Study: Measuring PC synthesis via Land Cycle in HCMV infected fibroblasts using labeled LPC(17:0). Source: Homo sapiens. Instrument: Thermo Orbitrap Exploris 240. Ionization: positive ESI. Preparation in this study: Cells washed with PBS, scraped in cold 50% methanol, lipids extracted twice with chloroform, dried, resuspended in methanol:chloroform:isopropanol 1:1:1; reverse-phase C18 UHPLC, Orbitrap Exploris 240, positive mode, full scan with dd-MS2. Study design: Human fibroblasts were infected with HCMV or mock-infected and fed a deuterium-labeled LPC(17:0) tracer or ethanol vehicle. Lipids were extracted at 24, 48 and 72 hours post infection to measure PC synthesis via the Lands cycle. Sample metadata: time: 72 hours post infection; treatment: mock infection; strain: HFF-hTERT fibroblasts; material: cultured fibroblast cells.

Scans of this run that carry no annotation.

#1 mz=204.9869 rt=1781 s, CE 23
88.9782|17
90.9769|12
119.0173|11
202.0780|59
204.9871|100

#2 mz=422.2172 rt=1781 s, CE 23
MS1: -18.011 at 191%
57.9570|14
102.1245|12
190.2214|14
199.7865|13
202.0777|100
235.2891|14

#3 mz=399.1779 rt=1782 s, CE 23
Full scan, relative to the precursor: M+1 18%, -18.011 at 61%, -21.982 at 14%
88.8887|2
129.1048|2
185.9702|2
202.0780|12
223.8723|2
228.9689|2
260.8416|2
329.8172|2
377.1390|2
379.1607|2
399.1780|100

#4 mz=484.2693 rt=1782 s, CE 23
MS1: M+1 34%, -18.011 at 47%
57.1224|16
58.1135|16
61.4071|16
135.4577|14
161.4565|14
202.0777|100
228.9601|47
484.2733|68

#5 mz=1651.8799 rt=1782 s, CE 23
184.5882|21
191.0475|24
202.0781|100
208.6295|22
380.9643|26
665.2628|27
1361.1654|24

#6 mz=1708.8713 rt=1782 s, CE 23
165.4898|17
202.0780|100
293.4618|21
443.4918|16
513.1671|18
520.1942|19
565.3526|19
1352.5117|21
1540.6295|21

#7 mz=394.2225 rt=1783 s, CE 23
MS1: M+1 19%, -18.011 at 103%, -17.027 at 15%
59.0659|86
160.0898|74
176.9900|73
228.9613|100
228.9743|80
244.2924|78

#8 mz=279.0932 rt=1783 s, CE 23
66.9999|6
140.1186|6
155.0175|6
228.9665|6
279.0931|100

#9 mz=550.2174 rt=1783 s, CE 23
91.0338|85
322.9200|92
354.6989|100
495.2727|95

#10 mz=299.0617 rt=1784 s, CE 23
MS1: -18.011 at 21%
51.0364|62
53.8247|78
89.7992|65
103.3146|84
125.5827|75
225.1277|100

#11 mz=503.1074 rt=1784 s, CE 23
69.0876|19
69.9155|21
129.0368|23
149.0451|24
157.9241|20
228.9695|100
281.0514|25
299.0617|43
415.0380|79

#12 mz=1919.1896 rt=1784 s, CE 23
202.0893|100
272.4847|47
277.5075|44
464.1518|54
469.2965|44
685.0359|49
1499.8230|56
1687.2885|52
